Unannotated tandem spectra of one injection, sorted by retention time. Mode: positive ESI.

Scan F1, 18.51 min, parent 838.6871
<mz>337.279 492.282 493.545 519.601 541.299 543.479 545.413 569.412 571.415 595.404 596.253 597.399 598.482 599.498 779.636 803.493 820.607 821.559</mz>
<int>60 59 48 38 120 123 87 77 102 84 31 311 31 174 38 144 50 999</int>

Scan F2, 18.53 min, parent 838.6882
<mz>337.261 492.379 493.464 517.436 539.450 541.248 543.438 545.384 567.445 569.556 571.357 573.579 595.502 597.411 599.405 623.487 803.604 821.492</mz>
<int>67 40 32 58 46 130 139 107 32 78 112 45 110 350 178 50 101 999</int>

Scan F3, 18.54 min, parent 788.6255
<mz>183.980 185.110 441.388 489.327 490.376 491.435 493.454 547.244 572.472 573.474 598.296 599.500 600.440 601.505 626.447 753.516 770.573 771.548</mz>
<int>999 76 23 28 66 67 26 22 23 36 27 63 79 90 23 46 226 393</int>

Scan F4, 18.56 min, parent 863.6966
<mz>337.259 338.162 517.346 518.364 543.367 566.457 568.368 569.396 570.496 583.389 595.368 596.322 597.462 598.400 622.495 828.701 845.632 846.561</mz>
<int>87 92 115 272 71 89 123 89 151 78 117 233 166 253 85 114 76 999</int>

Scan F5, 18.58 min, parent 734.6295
<mz>184.104 201.084 243.176 435.274 436.790 437.330 439.420 461.391 463.332 465.264 489.466 519.316 547.364 573.400 699.483 717.470</mz>
<int>41 42 34 32 21 373 90 145 645 59 40 64 29 999 67 560</int>

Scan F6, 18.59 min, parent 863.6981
<mz>337.210 517.283 518.374 542.329 544.471 565.329 567.575 568.416 569.527 570.459 595.378 596.447 597.537 598.396 622.464 828.583 845.441 846.560</mz>
<int>81 155 215 93 89 105 81 129 74 147 155 235 178 297 148 92 73 999</int>

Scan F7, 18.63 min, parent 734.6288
<mz>183.964 199.222 260.981 435.204 437.391 439.461 461.267 463.346 465.231 499.369 519.561 545.374 547.104 573.411 575.658 601.480 699.556 717.448</mz>
<int>50 34 37 92 404 145 189 678 107 36 50 33 31 999 58 64 199 603</int>

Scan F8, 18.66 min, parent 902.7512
<mz>573.487 575.461 599.503 600.490 601.479 602.504 603.459 604.471 605.498 621.501 629.492 849.650 851.720 866.661 867.548 883.579 884.643 885.616</mz>
<int>32 60 30 46 458 694 999 255 165 49 68 26 83 61 82 32 534 394</int>

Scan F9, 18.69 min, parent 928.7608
<mz>599.480 600.327 601.434 603.558 613.456 628.542 629.505 630.599 631.540 645.445 646.588 648.511 877.724 892.787 893.666 909.830 910.725 911.560</mz>
<int>120 108 378 100 98 84 232 162 162 160 171 102 430 120 155 270 999 498</int>

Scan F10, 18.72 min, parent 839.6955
<mz>337.219 541.373 542.378 543.387 544.354 545.388 570.357 571.372 572.370 595.384 596.430 597.437 598.463 599.474 600.434 804.655 821.574 822.573</mz>
<int>67 121 125 100 88 79 85 92 106 65 76 264 243 103 98 109 482 999</int>

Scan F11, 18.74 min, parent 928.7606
<mz>599.539 600.552 601.530 603.637 613.362 629.416 630.465 631.544 645.289 646.897 648.501 671.563 875.564 877.731 893.599 909.685 910.669 911.701</mz>
<int>172 238 229 104 162 330 111 193 119 96 108 106 122 466 296 168 999 378</int>

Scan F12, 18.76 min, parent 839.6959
<mz>541.393 542.361 543.413 544.383 545.443 546.368 570.422 571.427 572.419 595.396 596.485 597.401 598.409 599.563 600.469 804.526 821.555 822.549</mz>
<int>96 120 74 71 72 75 62 83 121 85 88 214 279 78 81 103 287 999</int>

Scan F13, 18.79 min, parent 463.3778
<mz>108.937 118.947 120.957 126.939 133.002 134.996 146.980 149.018 160.982 163.034 175.058 177.030 189.063 201.053 245.104 263.152 319.203 389.285</mz>
<int>192 136 259 451 190 261 183 240 240 285 275 163 160 280 377 906 999 191</int>

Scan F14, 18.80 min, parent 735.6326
<mz>437.393 438.161 439.470 440.489 461.254 463.423 464.468 466.195 518.333 546.444 547.514 548.376 573.510 574.392 602.543 671.241 700.467 718.456</mz>
<int>226 281 125 120 103 551 999 93 91 94 89 86 198 787 190 85 206 437</int>

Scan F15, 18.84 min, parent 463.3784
<mz>108.942 120.945 126.920 132.955 135.004 147.006 149.001 161.003 163.000 175.053 177.038 189.045 201.010 245.138 263.141 301.287 319.190 389.287</mz>
<int>179 298 389 162 313 196 242 227 260 266 180 136 323 369 999 137 979 181</int>

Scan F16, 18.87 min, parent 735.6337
<mz>261.101 436.479 437.457 438.308 439.512 440.439 461.434 462.425 463.420 464.334 466.349 518.352 546.392 548.585 573.442 574.472 602.671 718.454</mz>
<int>79 183 216 175 115 220 173 212 325 376 85 95 67 154 199 999 128 575</int>

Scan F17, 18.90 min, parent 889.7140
<mz>291.121 311.318 337.193 543.398 544.283 569.525 570.446 594.405 595.474 596.492 609.503 621.361 633.662 635.526 646.516 648.469 872.338 872.854</mz>
<int>235 280 421 584 999 247 396 329 272 246 245 250 194 425 259 699 925 920</int>

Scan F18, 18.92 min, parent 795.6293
<mz>196.979 237.057 513.496 515.366 521.434 543.404 585.606 595.455 597.454 599.521 611.501 645.477 671.500 685.390 713.455 763.545 764.654 777.526</mz>
<int>999 136 98 97 92 115 100 136 300 194 125 105 100 102 139 235 123 399</int>

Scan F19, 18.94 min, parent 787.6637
<mz>183.922 185.053 441.294 465.322 489.411 490.363 491.275 492.406 520.438 545.438 546.417 572.535 574.493 598.415 600.574 626.352 752.500 770.533</mz>
<int>773 145 56 61 122 182 54 69 68 48 58 130 62 122 337 84 77 999</int>

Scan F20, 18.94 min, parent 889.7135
<mz>287.295 294.328 311.119 338.231 538.552 543.401 544.512 568.524 592.201 594.306 595.491 596.333 609.489 622.287 647.548 648.314 871.609 872.543</mz>
<int>136 205 165 146 138 358 365 155 155 205 153 159 232 192 187 182 262 999</int>

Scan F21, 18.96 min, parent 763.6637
<mz>183.997 463.356 464.363 465.374 466.340 490.402 491.345 492.370 548.408 573.435 574.483 575.435 576.444 601.464 602.436 728.573 745.579 746.521</mz>
<int>47 307 440 320 417 44 79 123 57 57 158 40 94 293 950 150 87 999</int>

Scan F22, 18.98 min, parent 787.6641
<mz>183.922 185.033 440.662 465.320 466.160 489.440 490.348 492.371 519.604 520.487 572.482 573.585 598.540 600.417 625.917 752.491 769.404 770.500</mz>
<int>704 80 38 59 57 63 129 72 41 109 75 52 46 306 45 74 99 999</int>

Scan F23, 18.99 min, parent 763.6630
<mz>184.066 463.339 464.318 465.385 466.343 490.306 491.407 492.392 520.531 546.400 573.460 574.425 575.432 576.459 601.460 602.449 728.527 746.526</mz>
<int>72 310 495 258 427 62 52 113 48 51 59 188 40 89 260 995 141 999</int>

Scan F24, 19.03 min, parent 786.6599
<mz>184.007 313.293 439.430 465.467 489.334 491.276 517.573 519.282 543.225 545.388 569.673 571.455 573.593 597.567 599.492 625.261 751.561 769.495</mz>
<int>433 31 36 113 129 62 34 94 50 37 35 125 42 27 343 31 65 999</int>

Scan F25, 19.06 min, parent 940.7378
<mz>243.218 293.156 307.072 311.184 317.371 335.327 337.213 595.370 597.221 597.731 621.388 643.420 645.406 647.319 657.568 905.707 922.921 923.623</mz>
<int>49 59 85 54 85 51 290 999 102 51 187 126 208 248 71 82 72 892</int>

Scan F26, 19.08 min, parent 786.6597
<mz>183.988 287.167 295.370 337.167 465.295 489.361 491.026 513.377 515.570 545.340 571.498 573.559 597.614 599.103 599.678 625.460 751.404 769.521</mz>
<int>480 43 35 42 150 340 41 65 59 79 88 65 52 47 253 45 101 999</int>

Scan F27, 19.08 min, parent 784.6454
<mz>184.185 201.123 227.265 293.213 300.137 311.292 439.338 489.481 511.337 514.809 528.552 571.446 597.428 599.478 623.340 725.524 767.283 767.829</mz>
<int>276 113 190 129 168 209 999 98 370 283 161 124 210 168 283 95 331 543</int>

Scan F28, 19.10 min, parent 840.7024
<mz>337.241 542.431 543.462 544.379 545.428 569.468 571.374 572.465 573.463 574.432 597.449 598.487 599.443 600.439 804.648 805.556 822.565 823.554</mz>
<int>68 97 129 84 135 65 127 121 104 62 224 208 243 86 97 106 655 999</int>

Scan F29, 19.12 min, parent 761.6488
<mz>184.002 262.250 287.314 297.280 363.235 439.041 440.463 447.512 463.561 465.373 490.530 516.427 519.514 573.474 574.516 576.664 600.394 744.609</mz>
<int>999 103 184 104 227 231 287 111 151 56 183 127 100 77 136 123 409 203</int>

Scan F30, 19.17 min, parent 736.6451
<mz>245.262 263.052 437.323 439.332 463.283 465.337 491.337 547.466 575.417 719.381</mz>
<int>22 62 57 859 977 117 26 23 999 127</int>

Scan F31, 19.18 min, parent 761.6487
<mz>183.842 185.069 202.137 318.392 390.470 439.471 440.236 464.533 488.887 491.501 518.667 546.389 574.295 576.526 599.517 600.507 617.723 744.411</mz>
<int>864 179 61 53 205 180 275 73 149 113 57 94 172 192 212 314 157 999</int>

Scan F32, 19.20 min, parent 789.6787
<mz>183.966 184.925 490.513 491.360 492.388 494.324 517.336 518.377 520.395 546.445 572.461 573.458 574.435 599.536 600.478 602.448 754.529 772.573</mz>
<int>322 55 44 103 178 33 47 71 73 58 64 81 198 63 271 57 63 999</int>

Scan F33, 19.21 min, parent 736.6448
<mz>245.105 263.208 313.261 437.363 439.302 463.327 465.420 491.300 519.357 575.440 719.439</mz>
<int>24 70 25 69 819 973 95 28 22 999 114</int>

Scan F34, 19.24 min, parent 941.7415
<mz>309.067 337.156 338.254 595.381 596.423 597.436 619.198 620.293 621.409 622.527 643.488 644.304 645.273 646.397 647.453 648.510 923.582 924.542</mz>
<int>60 233 67 492 700 78 59 63 84 112 72 75 65 180 164 251 116 999</int>

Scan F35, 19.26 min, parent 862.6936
<mz>269.289 311.184 377.275 385.387 501.240 507.584 517.299 524.402 535.662 541.636 569.248 595.581 599.782 621.146 623.819 647.517 789.675 845.751</mz>
<int>272 336 146 223 383 102 496 103 292 175 330 999 149 226 232 68 287 779</int>

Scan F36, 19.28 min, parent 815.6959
<mz>517.380 518.366 519.423 520.442 543.305 544.382 546.380 571.501 572.430 573.446 574.434 597.444 598.445 599.430 600.469 780.548 797.570 798.522</mz>
<int>139 145 89 88 28 32 41 39 69 77 90 79 128 174 248 106 325 999</int>

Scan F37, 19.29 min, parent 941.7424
<mz>293.228 309.106 311.246 335.266 337.245 338.301 595.461 596.434 598.647 621.227 622.399 644.418 645.504 646.403 647.075 647.584 648.433 924.562</mz>
<int>56 56 77 68 219 114 562 729 62 101 117 82 89 184 64 112 307 999</int>

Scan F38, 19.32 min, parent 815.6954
<mz>517.397 518.393 519.396 520.385 543.350 545.420 546.377 571.453 572.392 573.492 574.435 597.460 598.435 599.490 600.444 780.512 797.561 798.558</mz>
<int>116 153 72 78 25 39 49 39 62 60 108 63 99 152 267 93 207 999</int>

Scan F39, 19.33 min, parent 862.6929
<mz>293.301 313.178 449.487 499.860 517.859 541.438 545.381 567.534 591.418 595.513 597.216 599.830 621.686 649.367 714.773 844.777 845.373 845.904</mz>
<int>396 214 316 270 585 140 213 483 473 944 296 361 520 339 76 150 854 999</int>

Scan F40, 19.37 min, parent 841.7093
<mz>543.341 544.372 545.433 546.406 547.441 569.396 570.457 571.379 572.508 573.433 597.430 598.458 599.443 600.446 805.510 806.500 823.534 824.469</mz>
<int>189 115 142 84 49 92 54 101 69 90 186 121 304 149 92 86 852 999</int>

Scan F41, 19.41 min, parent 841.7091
<mz>337.264 543.421 544.394 545.364 546.445 548.364 570.434 571.444 572.472 573.505 574.442 597.393 598.452 599.475 600.433 806.512 823.641 824.563</mz>
<int>34 90 100 68 69 31 60 48 71 54 52 81 138 125 193 109 263 999</int>

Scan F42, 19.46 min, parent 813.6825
<mz>184.013 286.157 345.363 467.501 513.311 514.247 516.472 517.627 520.359 531.611 540.645 546.790 572.570 585.658 597.577 598.441 796.333 796.875</mz>
<int>176 202 191 226 90 122 255 261 99 144 115 129 196 160 106 593 999 123</int>

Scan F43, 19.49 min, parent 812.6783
<mz>212.949 292.979 467.384 475.380 491.710 515.452 517.533 539.439 541.734 545.815 567.500 571.496 573.588 597.489 599.717 623.325 777.475 795.543</mz>
<int>112 130 134 105 107 173 111 119 124 379 107 184 408 101 130 246 140 999</int>

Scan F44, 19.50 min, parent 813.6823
<mz>250.316 311.320 467.281 468.498 491.470 492.322 495.426 513.281 515.289 516.521 518.549 546.511 572.394 598.465 600.598 778.583 795.179 796.576</mz>
<int>45 53 57 57 152 67 52 49 57 109 80 67 81 101 47 63 93 999</int>

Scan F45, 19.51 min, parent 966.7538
<mz>285.177 289.207 293.243 311.148 335.332 337.264 359.391 385.326 547.554 621.323 623.482 645.450 647.406 667.420 669.255 671.386 931.725 949.636</mz>
<int>49 69 152 117 147 231 87 76 48 999 53 313 911 47 123 55 115 730</int>

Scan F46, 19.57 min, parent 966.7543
<mz>265.223 269.204 285.353 293.212 311.136 335.348 337.224 385.196 577.530 621.356 645.329 647.161 647.669 669.356 671.489 865.881 903.874 949.571</mz>
<int>52 51 96 62 93 117 300 61 71 999 148 349 250 53 53 63 87 623</int>

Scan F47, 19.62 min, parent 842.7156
<mz>543.419 544.465 545.475 546.406 548.455 570.509 571.488 572.436 573.523 574.438 597.521 598.455 599.488 600.467 601.423 806.534 824.511 825.556</mz>
<int>66 142 69 92 43 67 44 79 43 85 67 134 119 264 47 95 999 235</int>

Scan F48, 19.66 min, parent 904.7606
<mz>311.263 548.343 559.319 566.543 575.522 577.458 578.377 599.438 605.059 605.903 622.594 630.679 642.818 648.606 752.618 853.574 886.681 887.781</mz>
<int>232 629 191 208 341 415 447 283 464 181 999 176 254 699 407 237 176 825</int>

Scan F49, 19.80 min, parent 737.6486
<mz>263.164 439.323 440.274 463.270 464.359 466.526 483.226 495.483 550.469 553.141 575.542 576.440 702.762 720.352</mz>
<int>54 244 460 315 846 112 31 22 39 20 249 999 41 79</int>

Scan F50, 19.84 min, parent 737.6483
<mz>263.145 264.235 313.302 438.404 439.323 440.327 463.265 464.338 465.352 466.220 494.435 548.517 550.684 575.478 576.438 702.552 719.645 720.570</mz>
<int>53 25 26 34 432 739 490 702 59 68 37 21 24 234 999 23 24 136</int>

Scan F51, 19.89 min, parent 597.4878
<mz>144.960 146.984 159.008 161.011 173.032 175.016 187.029 243.091 245.132 261.233 263.113 317.208 319.198 335.210 337.230 338.189 339.226 523.404</mz>
<int>104 95 129 100 111 113 88 199 93 154 171 526 264 119 999 101 112 142</int>

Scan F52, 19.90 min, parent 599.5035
<mz>146.957 149.028 161.024 163.005 172.995 175.035 177.058 245.134 263.173 301.244 317.186 318.232 319.181 337.206 338.234 339.215 525.424 543.399</mz>
<int>121 158 194 163 118 197 121 296 708 129 212 118 999 425 228 201 223 147</int>

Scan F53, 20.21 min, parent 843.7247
<mz>545.422 546.419 547.423 548.410 571.418 572.460 573.452 574.462 575.469 598.451 599.447 600.437 601.492 602.500 807.590 808.596 825.532 826.571</mz>
<int>269 211 102 69 145 114 116 114 61 67 225 207 83 52 67 97 680 999</int>

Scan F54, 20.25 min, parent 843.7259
<mz>545.430 546.393 547.453 548.429 571.355 572.406 573.506 574.455 576.412 597.384 598.509 599.502 600.479 601.416 807.764 808.618 825.540 826.578</mz>
<int>163 186 62 70 101 106 77 90 38 39 49 136 199 55 37 82 353 999</int>

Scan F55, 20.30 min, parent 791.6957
<mz>313.344 491.346 492.448 493.360 494.410 517.419 518.344 519.439 520.444 547.366 548.407 573.523 574.428 575.465 576.425 602.575 756.527 774.513</mz>
<int>89 94 253 257 452 137 363 188 335 124 166 290 566 246 724 370 161 999</int>

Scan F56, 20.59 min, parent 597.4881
<mz>144.927 146.967 159.013 161.021 172.964 175.080 243.253 245.120 261.128 263.161 299.195 317.181 319.185 335.229 337.206 339.217 505.376 523.401</mz>
<int>102 105 147 145 163 132 238 105 175 203 105 753 342 130 999 126 106 147</int>

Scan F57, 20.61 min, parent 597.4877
<mz>144.969 158.970 161.000 173.034 175.056 243.159 261.142 263.164 299.224 311.219 317.204 319.186 335.228 337.207 339.225 505.430 523.358 541.418</mz>
<int>90 124 133 139 138 198 162 149 87 88 636 297 103 999 144 109 162 89</int>

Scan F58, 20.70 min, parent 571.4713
<mz>144.946 146.969 149.022 161.033 175.060 217.109 235.105 243.127 263.190 291.192 311.200 313.209 317.186 319.198 337.213 479.411 497.447 515.365</mz>
<int>147 173 154 189 204 264 169 159 249 177 999 389 456 429 756 153 200 150</int>

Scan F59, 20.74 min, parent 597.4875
<mz>144.955 146.987 158.942 161.018 173.025 175.068 243.130 245.100 261.142 263.100 311.162 317.218 319.222 335.206 337.212 339.238 505.430 523.434</mz>
<int>73 70 70 104 99 85 164 105 167 132 91 525 256 95 999 104 70 97</int>

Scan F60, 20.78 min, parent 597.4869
<mz>144.903 147.088 158.941 161.030 173.094 174.978 243.173 245.262 261.128 263.087 317.180 319.293 335.202 337.214 339.280 505.419 523.378 541.436</mz>
<int>94 87 118 98 88 95 207 98 139 135 574 238 103 999 147 97 113 93</int>

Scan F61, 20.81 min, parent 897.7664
<mz>597.437 598.498 599.452 600.468 601.448 602.444 862.607 879.596 880.606</mz>
<int>44 89 199 239 80 73 74 128 999</int>

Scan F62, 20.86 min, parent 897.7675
<mz>575.440 597.389 598.468 599.469 600.445 601.469 602.494 862.478 879.517 880.569</mz>
<int>24 38 86 210 225 80 71 58 133 999</int>

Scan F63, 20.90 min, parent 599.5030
<mz>147.088 149.006 161.012 162.977 173.035 175.066 189.149 245.145 263.141 301.186 317.224 319.171 337.209 338.271 339.234 507.485 525.379 543.561</mz>
<int>122 138 213 150 114 211 116 305 670 136 227 999 395 162 232 126 208 145</int>

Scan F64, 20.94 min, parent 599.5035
<mz>147.018 149.056 161.028 163.019 171.027 174.987 177.026 189.008 243.137 245.129 263.122 317.195 319.174 337.273 338.241 339.239 525.540 543.379</mz>
<int>123 145 151 203 105 168 128 116 133 247 621 171 999 371 159 283 212 116</int>

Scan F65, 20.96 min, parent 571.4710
<mz>135.061 149.008 161.006 162.965 173.000 175.033 177.078 219.066 237.131 245.115 263.138 311.191 313.204 317.203 319.186 337.201 339.264 499.291</mz>
<int>269 310 231 283 162 332 167 313 747 307 626 331 764 189 999 556 154 269</int>

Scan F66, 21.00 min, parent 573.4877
<mz>134.987 149.023 160.979 162.982 173.042 175.059 177.029 189.044 219.107 237.133 245.128 263.162 311.213 313.246 317.212 319.231 337.160 499.438</mz>
<int>240 311 248 327 165 288 154 175 254 843 353 707 471 715 304 999 410 295</int>

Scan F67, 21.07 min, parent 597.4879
<mz>144.986 159.117 161.007 162.965 173.029 175.065 243.222 245.131 261.125 263.201 311.154 313.320 317.178 319.208 335.173 337.175 339.217 523.460</mz>
<int>96 111 117 110 95 129 188 107 172 141 193 99 606 243 88 999 151 136</int>

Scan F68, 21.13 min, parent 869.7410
<mz>337.262 547.436 569.413 571.398 572.530 573.450 574.494 575.469 595.413 597.479 598.501 599.429 600.566 601.485 833.567 834.497 851.560 852.547</mz>
<int>26 50 56 212 53 167 32 98 60 174 29 130 30 96 77 36 999 357</int>

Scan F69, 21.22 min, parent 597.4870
<mz>158.968 162.993 173.027 175.047 243.083 245.136 261.140 263.119 311.177 313.206 317.165 319.155 335.264 337.190 339.191 505.443 523.358 541.394</mz>
<int>111 95 126 86 157 102 124 116 123 99 591 216 92 999 152 98 100 79</int>

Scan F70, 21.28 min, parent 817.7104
<mz>279.338 517.771 518.538 519.216 520.561 521.593 543.388 544.475 545.581 572.414 574.610 575.616 576.469 600.608 602.659 782.582 799.646 800.509</mz>
<int>41 61 89 80 144 72 65 218 42 146 56 361 338 117 100 125 61 999</int>

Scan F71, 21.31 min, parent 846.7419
<mz>546.433 547.430 548.413 549.409 572.426 573.521 574.467 575.442 576.468 577.408 599.500 600.423 601.431 602.492 810.572 811.549 828.598 829.611</mz>
<int>99 223 419 174 124 210 478 232 106 64 83 277 171 88 70 83 999 798</int>

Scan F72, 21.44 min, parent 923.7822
<mz>311.277 314.195 339.063 369.208 575.589 576.382 577.464 578.529 600.416 601.435 602.511 624.422 625.568 626.572 627.674 641.434 888.531 906.644</mz>
<int>30 31 35 34 62 104 92 114 142 212 172 86 114 117 31 29 80 999</int>

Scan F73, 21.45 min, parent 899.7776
<mz>599.519 600.487 601.459 602.451 603.436 604.392 864.656 881.819 882.611</mz>
<int>66 161 246 194 53 26 54 75 999</int>

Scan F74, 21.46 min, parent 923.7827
<mz>575.458 576.451 577.435 578.422 599.503 600.496 601.450 602.474 603.397 623.510 624.392 625.373 626.368 649.438 650.459 888.560 905.942 906.748</mz>
<int>46 152 156 98 59 106 164 273 42 35 102 127 172 37 71 74 133 999</int>

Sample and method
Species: Mus musculus
Instrument: LTQ-FT Thermo Scientific
Genotype: wild type
Treatment: fasted, normal chow diet
Material: hepatocyte lipid droplets
Method: phospholipid positive mode LC-MS, FT-ICR
Data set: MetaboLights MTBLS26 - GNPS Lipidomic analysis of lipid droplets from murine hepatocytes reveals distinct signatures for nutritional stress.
